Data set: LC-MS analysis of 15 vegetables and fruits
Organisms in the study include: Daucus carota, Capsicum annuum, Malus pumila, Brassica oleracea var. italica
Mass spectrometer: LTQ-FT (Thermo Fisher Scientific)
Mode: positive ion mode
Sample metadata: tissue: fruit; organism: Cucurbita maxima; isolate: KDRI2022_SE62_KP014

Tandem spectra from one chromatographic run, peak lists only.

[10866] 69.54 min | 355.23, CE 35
157.05[16]|161.01[15]|197.14[19]|203.15[18]|216.91[23]|245.07[26]|255.20[30]|263.17[46]|269.19[19]|293.85[13]|303.08[16]|315.76[62]|321.23[92]|325.22[16]|337.73[17]|339.30[999]|340.28[20]|348.35[17]

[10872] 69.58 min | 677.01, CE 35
212.15[453]|237.18[258]|268.30[405]|401.34[318]|454.96[257]|494.38[313]|497.06[373]|525.25[596]|551.12[290]|569.24[351]|574.19[679]|613.18[595]|617.25[597]|645.85[461]|650.75[604]|659.65[999]|667.32[910]|667.98[918]

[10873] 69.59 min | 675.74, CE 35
200.90[256]|286.27[256]|310.10[271]|329.48[339]|399.96[261]|407.25[138]|443.36[280]|503.61[304]|511.53[479]|534.72[468]|546.20[154]|567.59[682]|588.19[493]|608.66[155]|611.02[313]|639.70[999]|658.06[386]|671.85[172]

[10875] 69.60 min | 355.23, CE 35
122.91[11]|136.82[12]|147.05[14]|161.05[12]|193.15[11]|199.37[15]|245.17[47]|255.15[12]|263.24[29]|265.10[13]|283.39[16]|312.10[13]|315.96[18]|321.18[105]|325.09[11]|339.26[999]|343.91[14]|346.60[17]

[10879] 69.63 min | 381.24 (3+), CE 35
125.16[26]|169.06[52]|175.17[23]|209.14[24]|219.20[25]|267.31[28]|285.85[31]|308.31[36]|323.36[60]|335.29[37]|339.28[23]|345.14[36]|353.00[27]|355.05[59]|363.21[999]|364.26[76]|372.14[23]|381.27[27]

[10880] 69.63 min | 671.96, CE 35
251.07[159]|307.05[152]|327.38[300]|347.33[184]|385.12[166]|419.24[181]|427.94[152]|435.27[266]|491.18[353]|500.17[213]|523.38[203]|539.29[232]|552.37[192]|566.51[188]|582.10[166]|611.30[999]|650.43[339]|653.32[569]

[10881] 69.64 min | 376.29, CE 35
170.87[122]|187.26[96]|205.27[95]|285.73[145]|288.04[110]|302.70[97]|308.50[90]|316.08[134]|317.73[143]|318.38[175]|319.43[98]|322.42[166]|327.27[430]|341.20[999]|345.17[128]|357.65[95]|358.37[289]|359.21[664]

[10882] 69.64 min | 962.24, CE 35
411.45[394]|468.31[215]|523.02[118]|586.15[215]|840.30[443]|848.45[492]|890.56[105]|902.59[231]|917.31[443]|917.95[999]|920.37[238]|947.09[203]

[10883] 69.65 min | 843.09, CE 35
267.23[534]|428.53[311]|678.19[406]|680.52[280]|681.51[250]|714.47[263]|748.23[343]|748.87[170]|767.42[172]|771.56[248]|780.85[217]|784.47[201]|798.27[157]|802.48[894]|824.95[999]

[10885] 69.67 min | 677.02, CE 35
237.13[244]|313.73[185]|384.46[737]|409.34[314]|427.65[333]|463.02[195]|488.32[399]|529.28[303]|547.16[234]|576.77[214]|605.49[280]|609.03[461]|630.45[765]|631.37[214]|635.04[243]|654.41[999]|657.81[310]|658.99[540]

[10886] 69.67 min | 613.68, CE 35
331.30[583]|388.91[224]|407.30[231]|409.05[222]|412.92[497]|439.45[238]|440.18[165]|453.27[192]|483.95[703]|505.44[158]|539.54[262]|556.42[324]|559.00[218]|577.64[216]|586.22[219]|589.96[311]|595.37[999]|596.57[579]

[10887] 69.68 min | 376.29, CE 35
173.31[122]|209.25[150]|236.10[123]|274.13[157]|285.42[160]|291.15[217]|308.38[117]|309.05[120]|312.94[146]|327.41[363]|330.37[236]|334.95[139]|340.20[221]|341.20[910]|358.25[699]|359.22[999]|366.72[123]|376.29[101]

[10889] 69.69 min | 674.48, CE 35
417.76[371]|426.85[101]|525.82[113]|564.55[117]|576.16[190]|581.78[133]|583.63[146]|600.00[101]|609.39[198]|616.14[176]|621.31[101]|630.42[356]|637.41[97]|646.41[141]|647.32[101]|655.99[999]|657.22[388]|657.98[181]

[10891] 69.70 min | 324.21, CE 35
212.10[35]|268.09[999]|306.14[18]

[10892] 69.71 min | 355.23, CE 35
171.08[21]|173.02[20]|211.04[14]|243.18[26]|261.16[43]|267.06[18]|272.15[16]|295.02[32]|301.13[16]|309.26[26]|313.22[39]|313.97[239]|319.25[22]|323.72[17]|326.95[21]|331.98[26]|334.37[18]|337.15[999]

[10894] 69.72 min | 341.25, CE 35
109.07[32]|121.05[13]|135.16[11]|143.06[20]|150.16[14]|189.18[16]|218.22[18]|232.07[12]|248.12[17]|251.26[12]|286.09[12]|292.88[27]|300.58[16]|305.78[15]|306.64[23]|311.17[24]|324.14[999]|325.07[18]

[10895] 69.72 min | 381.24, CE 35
178.79[18]|239.17[27]|255.12[15]|262.78[45]|267.17[21]|307.12[38]|308.38[35]|321.13[16]|323.35[25]|325.64[16]|333.35[17]|335.46[19]|339.71[35]|345.10[40]|353.42[27]|363.14[999]|364.23[63]|372.80[36]

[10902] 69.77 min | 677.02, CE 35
211.24[497]|239.98[999]|307.02[441]|399.09[430]|448.41[556]|475.40[427]|491.49[494]|515.01[599]|522.18[671]|527.25[513]|559.34[441]|576.29[798]|618.07[437]|627.15[681]|633.49[611]|641.23[622]|659.31[500]|673.36[929]

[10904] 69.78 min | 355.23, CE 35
137.06[12]|146.91[13]|159.20[13]|223.21[21]|225.00[19]|241.05[20]|243.17[20]|261.13[34]|267.16[25]|295.16[15]|297.06[24]|309.43[19]|313.18[26]|313.85[263]|319.13[62]|331.22[13]|332.01[40]|337.23[999]

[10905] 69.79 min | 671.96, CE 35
305.03[356]|453.11[201]|491.11[789]|499.40[301]|539.17[773]|551.37[224]|564.06[267]|593.27[239]|599.76[549]|611.28[999]|627.41[188]|635.10[488]|637.22[449]|641.33[805]|642.23[218]|648.63[405]|653.51[748]|654.23[340]

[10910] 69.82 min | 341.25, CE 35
247.10[12]|269.26[14]|307.28[40]|325.26[999]

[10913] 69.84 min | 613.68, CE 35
324.84[228]|351.30[150]|415.52[177]|465.19[444]|473.42[131]|521.23[128]|525.20[295]|540.20[204]|541.16[155]|543.52[353]|550.27[200]|557.59[125]|567.64[149]|576.56[388]|586.15[145]|595.21[999]|595.90[281]|605.92[200]

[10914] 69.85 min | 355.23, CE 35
211.19[12]|214.92[14]|216.70[12]|225.04[14]|241.24[28]|243.19[49]|261.17[19]|267.16[36]|273.30[16]|301.33[18]|309.18[17]|313.81[254]|319.18[31]|327.29[23]|331.08[20]|331.79[34]|337.20[999]|338.08[11]

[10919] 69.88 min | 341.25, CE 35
247.19[13]|307.13[31]|325.20[999]

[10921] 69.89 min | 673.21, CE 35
223.14[292]|309.44[164]|410.85[148]|425.17[181]|443.15[177]|449.23[92]|540.42[115]|552.97[125]|572.51[175]|598.40[313]|601.68[185]|613.32[126]|614.33[148]|635.17[181]|636.69[225]|640.27[131]|654.84[999]|655.67[111]

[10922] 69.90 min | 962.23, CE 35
399.45[802]|544.15[959]|660.26[999]|679.57[394]|686.97[386]|704.36[191]|743.09[509]|840.16[943]|867.83[414]|901.97[873]|925.79[801]|935.70[728]|943.65[411]|962.27[535]

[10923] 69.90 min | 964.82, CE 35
622.72[999]|669.33[699]|679.10[263]|761.24[427]|765.55[162]|802.34[615]|928.13[937]|946.27[467]|962.65[308]

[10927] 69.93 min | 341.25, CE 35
307.19[35]|325.22[999]

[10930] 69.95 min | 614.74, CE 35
200.09[232]|281.34[330]|310.95[268]|339.66[197]|355.31[289]|475.94[445]|483.97[221]|487.37[213]|526.18[451]|527.27[318]|555.10[267]|560.84[385]|566.12[307]|569.29[195]|579.05[584]|590.92[346]|596.32[662]|597.80[999]

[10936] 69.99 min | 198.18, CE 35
68.85[439]|71.84[229]|78.87[249]|80.90[399]|82.83[969]|92.94[477]|94.92[564]|96.93[999]|99.74[404]|106.95[526]|110.96[268]|113.94[277]|120.99[561]|124.99[252]|128.03[235]|134.82[196]|163.11[175]|180.09[255]

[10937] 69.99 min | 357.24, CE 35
148.96[12]|163.08[20]|169.09[18]|181.22[19]|194.97[39]|241.12[13]|245.04[30]|271.21[19]|282.11[15]|289.84[16]|297.12[11]|307.99[11]|311.17[31]|315.67[30]|321.30[43]|325.94[13]|339.20[999]|348.58[19]

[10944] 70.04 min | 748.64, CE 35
323.29[220]|333.10[120]|385.45[154]|441.06[223]|452.78[489]|467.09[176]|474.35[199]|528.10[421]|535.55[133]|577.26[387]|675.96[442]|686.32[353]|712.22[630]|730.24[999]

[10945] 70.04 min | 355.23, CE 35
121.67[11]|123.03[12]|145.09[19]|146.71[12]|160.90[12]|174.92[16]|197.06[18]|209.08[43]|243.05[14]|245.20[46]|255.25[12]|263.39[23]|269.13[31]|303.24[13]|315.62[61]|321.21[65]|339.18[999]|340.15[21]

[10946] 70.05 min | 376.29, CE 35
229.31[113]|241.02[115]|271.05[179]|273.42[97]|275.25[104]|284.87[176]|292.24[171]|302.02[98]|313.04[366]|327.30[314]|334.17[120]|334.99[277]|340.79[520]|341.41[373]|355.41[103]|358.29[713]|359.22[999]|362.59[155]

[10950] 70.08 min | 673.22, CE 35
275.03[384]|285.45[270]|317.24[378]|357.03[281]|415.51[235]|425.14[753]|458.12[400]|462.35[359]|470.11[500]|529.02[332]|599.18[293]|613.29[592]|614.23[389]|622.60[297]|626.76[999]|640.14[236]|642.47[209]|655.01[782]

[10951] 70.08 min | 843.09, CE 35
346.13[196]|491.16[193]|563.09[394]|577.69[276]|596.17[515]|596.91[117]|681.07[294]|741.25[91]|750.40[199]|770.95[183]|779.55[215]|794.46[526]|806.31[319]|807.38[182]|824.85[999]

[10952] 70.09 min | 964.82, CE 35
457.11[198]|696.50[999]|766.67[183]|802.16[429]|851.58[275]|901.90[352]|918.22[917]|927.31[259]|944.59[121]|946.48[323]

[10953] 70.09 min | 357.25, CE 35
158.83[14]|171.08[12]|199.14[12]|205.06[13]|216.04[12]|240.99[28]|245.18[55]|263.13[31]|283.25[25]|293.32[13]|300.41[13]|311.25[14]|315.93[29]|321.17[96]|324.56[17]|329.79[18]|337.64[15]|339.24[999]

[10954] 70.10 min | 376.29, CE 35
126.99[155]|137.08[90]|181.00[155]|191.07[135]|208.83[88]|225.18[128]|242.99[85]|303.24[183]|313.33[217]|327.16[250]|334.72[266]|340.29[85]|341.22[664]|344.96[204]|348.14[105]|358.15[735]|359.04[999]|362.42[95]

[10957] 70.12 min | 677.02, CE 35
266.91[137]|329.17[386]|353.36[329]|370.24[200]|411.23[171]|439.36[178]|547.20[135]|561.28[164]|586.98[262]|591.06[224]|612.16[189]|616.07[999]|631.08[242]|633.10[135]|638.95[164]|640.86[178]|648.02[271]|653.67[531]

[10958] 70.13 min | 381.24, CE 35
122.88[30]|190.90[43]|209.01[48]|235.12[29]|237.20[34]|267.33[36]|290.72[33]|293.16[71]|307.05[36]|308.78[72]|321.35[29]|323.12[41]|335.04[34]|337.25[40]|363.24[999]|364.44[36]|372.46[30]|381.03[24]

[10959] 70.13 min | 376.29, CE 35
110.98[122]|122.84[165]|148.91[93]|150.16[85]|179.07[205]|205.06[101]|265.97[205]|275.16[240]|305.42[145]|327.19[255]|331.06[260]|335.03[151]|339.86[107]|341.11[999]|349.30[85]|358.21[681]|359.11[936]|367.13[109]

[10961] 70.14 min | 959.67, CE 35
446.15[392]|655.54[409]|674.83[583]|705.43[536]|721.86[572]|771.24[310]|869.68[177]|872.72[999]|892.16[322]|940.54[820]|941.40[983]

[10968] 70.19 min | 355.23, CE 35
144.94[19]|173.07[13]|205.15[22]|219.02[18]|243.10[38]|261.17[25]|266.97[28]|271.16[13]|281.27[15]|295.20[28]|297.00[47]|309.22[16]|313.85[259]|319.18[37]|331.61[33]|332.28[22]|337.20[999]|338.11[12]

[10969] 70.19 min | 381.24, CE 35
153.09[22]|208.95[26]|237.17[24]|267.09[24]|279.07[38]|282.16[31]|293.15[59]|307.23[26]|320.99[84]|323.00[75]|334.03[27]|335.22[63]|341.59[23]|351.57[32]|360.65[23]|362.06[26]|363.16[999]|364.29[109]

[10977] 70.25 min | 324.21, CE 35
212.07[29]|268.11[999]

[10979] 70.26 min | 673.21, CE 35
324.89[292]|416.04[283]|479.43[384]|493.18[320]|511.38[346]|515.42[378]|525.39[401]|569.55[886]|585.57[260]|611.84[410]|612.98[455]|614.98[429]|627.11[947]|631.13[328]|636.94[857]|641.24[500]|644.11[463]|655.28[999]

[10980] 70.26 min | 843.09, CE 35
341.43[184]|453.25[316]|458.95[378]|465.60[173]|546.47[277]|588.29[254]|613.05[223]|680.24[999]|692.52[479]|712.71[213]|787.13[304]|806.50[305]|814.43[640]|824.30[508]|825.42[661]

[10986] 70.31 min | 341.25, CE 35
247.20[13]|307.25[34]|325.19[999]

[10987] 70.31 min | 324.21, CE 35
212.13[31]|268.12[999]|306.16[13]

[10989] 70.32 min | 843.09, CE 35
329.30[248]|414.18[245]|444.59[742]|473.07[210]|519.27[280]|581.49[466]|588.54[581]|670.33[338]|673.36[440]|681.17[999]|695.06[422]|697.48[422]|710.08[285]|736.07[139]|824.17[568]

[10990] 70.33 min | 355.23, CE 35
130.94[18]|147.14[12]|182.93[13]|189.07[12]|213.12[13]|223.19[20]|224.89[18]|241.09[18]|261.15[30]|266.98[32]|293.15[18]|295.22[13]|297.22[19]|313.35[58]|314.04[237]|319.32[33]|331.82[30]|337.23[999]

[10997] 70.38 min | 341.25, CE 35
247.27[15]|307.25[36]|325.24[999]

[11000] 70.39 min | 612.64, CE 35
209.09[162]|307.42[413]|322.90[201]|340.22[145]|413.36[146]|417.26[307]|454.27[313]|455.63[266]|498.69[152]|514.28[172]|515.52[139]|541.81[152]|553.10[153]|567.27[273]|571.38[494]|594.09[999]|595.39[418]|598.77[293]

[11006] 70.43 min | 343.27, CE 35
307.23[35]|325.20[999]

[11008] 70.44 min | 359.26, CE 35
134.99[18]|168.97[19]|221.56[22]|225.07[23]|251.25[97]|259.12[20]|265.29[32]|281.11[19]|296.43[25]|304.13[20]|312.95[31]|315.77[33]|318.04[78]|323.23[121]|329.51[17]|341.15[999]|342.21[20]|343.62[27]

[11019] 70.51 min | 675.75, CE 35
244.20[82]|313.14[129]|354.30[156]|359.08[77]|388.19[152]|393.29[82]|435.47[98]|460.84[162]|495.20[140]|519.94[157]|527.15[221]|540.76[124]|595.29[88]|625.15[281]|641.45[125]|655.07[400]|657.31[999]|657.94[85]

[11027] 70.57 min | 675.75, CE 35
216.16[560]|336.32[213]|431.11[125]|485.27[241]|487.30[156]|510.01[150]|513.33[168]|519.17[313]|566.97[124]|579.08[397]|588.27[219]|589.97[143]|611.27[175]|628.93[999]|629.99[777]|655.30[157]|657.22[862]|661.26[131]

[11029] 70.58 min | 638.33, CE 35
220.00[285]|247.15[65]|268.12[114]|285.94[447]|288.35[44]|304.05[456]|335.20[132]|345.39[40]|363.13[40]|410.61[43]|476.13[150]|536.38[52]|554.18[999]|584.35[199]|602.15[483]|617.21[47]|620.15[997]|621.15[311]

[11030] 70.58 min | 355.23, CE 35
144.89[13]|187.08[14]|189.01[14]|243.14[14]|252.86[15]|257.13[13]|261.24[23]|267.04[14]|281.14[12]|301.21[13]|309.53[16]|313.84[312]|319.31[45]|327.15[29]|331.44[39]|332.12[28]|337.25[999]|338.37[13]

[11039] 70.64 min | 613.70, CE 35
284.56[282]|301.40[256]|303.19[259]|355.26[265]|357.02[156]|363.42[212]|407.55[403]|425.54[188]|439.27[195]|449.27[211]|472.40[273]|498.85[441]|549.95[267]|571.11[187]|581.16[999]|582.06[164]|594.96[878]|595.64[305]

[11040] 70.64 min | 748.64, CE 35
225.12[399]|307.03[268]|321.64[276]|355.15[334]|419.00[226]|513.12[427]|518.16[999]|521.44[488]|522.67[199]|537.08[202]|583.30[572]|601.35[212]|686.99[658]|703.00[549]|712.40[455]|729.87[545]|730.50[670]|731.56[542]

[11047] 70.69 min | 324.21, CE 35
212.00[33]|268.15[999]|306.14[14]

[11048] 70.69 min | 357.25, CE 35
133.04[19]|146.98[20]|181.20[13]|184.98[16]|197.15[13]|237.18[19]|245.09[22]|263.27[36]|265.26[15]|269.06[21]|283.21[30]|297.33[13]|311.15[23]|315.43[17]|316.08[23]|321.18[31]|329.25[15]|339.23[999]

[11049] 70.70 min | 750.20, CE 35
254.51[224]|288.92[224]|413.33[198]|469.88[398]|511.28[503]|550.37[224]|569.92[932]|574.44[186]|589.40[160]|629.18[313]|653.07[704]|659.21[515]|668.24[305]|714.15[751]|717.27[999]|731.72[836]|732.77[850]|740.67[186]

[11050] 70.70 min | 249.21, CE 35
96.91[30]|100.81[53]|114.78[372]|116.93[133]|123.09[18]|132.81[33]|134.99[26]|172.99[999]|174.92[141]|178.98[25]|189.14[27]|191.03[50]|193.10[55]|203.19[28]|208.01[78]|220.83[32]|230.13[34]|231.15[238]

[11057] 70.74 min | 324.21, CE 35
211.94[33]|268.13[999]|306.16[13]

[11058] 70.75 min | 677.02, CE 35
209.02[224]|224.87[456]|245.02[264]|249.17[225]|256.99[231]|323.39[222]|353.07[400]|355.33[319]|489.44[230]|527.18[243]|603.20[240]|616.96[223]|630.98[676]|633.44[559]|640.68[519]|641.73[366]|649.00[643]|658.34[999]

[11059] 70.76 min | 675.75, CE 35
270.93[145]|283.45[285]|323.07[363]|329.31[127]|405.17[229]|453.61[183]|495.05[176]|502.93[248]|517.37[228]|546.93[130]|573.28[208]|601.26[323]|619.43[93]|628.80[193]|640.23[179]|642.32[120]|657.13[999]|660.51[170]

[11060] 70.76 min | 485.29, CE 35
210.97[328]|239.21[234]|279.14[557]|325.09[219]|337.29[274]|353.10[203]|354.74[199]|357.29[334]|396.03[219]|397.14[194]|407.17[236]|425.40[294]|431.23[300]|438.95[446]|452.95[303]|455.01[193]|462.96[460]|467.54[999]

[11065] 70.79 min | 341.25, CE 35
247.22[16]|297.05[12]|301.45[12]|307.17[37]|325.24[999]

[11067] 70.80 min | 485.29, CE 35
146.99[119]|181.04[131]|233.19[163]|279.22[353]|309.17[155]|353.22[275]|356.10[255]|359.59[231]|360.30[592]|365.25[162]|366.38[290]|397.15[139]|411.36[291]|439.53[178]|449.31[304]|450.26[223]|467.30[999]|469.34[125]

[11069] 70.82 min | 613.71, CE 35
185.16[487]|239.19[397]|282.93[296]|305.28[341]|309.14[272]|337.17[392]|351.23[506]|455.43[543]|463.33[292]|472.49[295]|490.13[267]|554.28[595]|571.50[563]|578.03[333]|581.60[631]|593.46[619]|594.52[999]|595.23[572]

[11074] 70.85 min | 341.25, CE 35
247.12[11]|307.30[57]|325.22[999]|325.92[13]
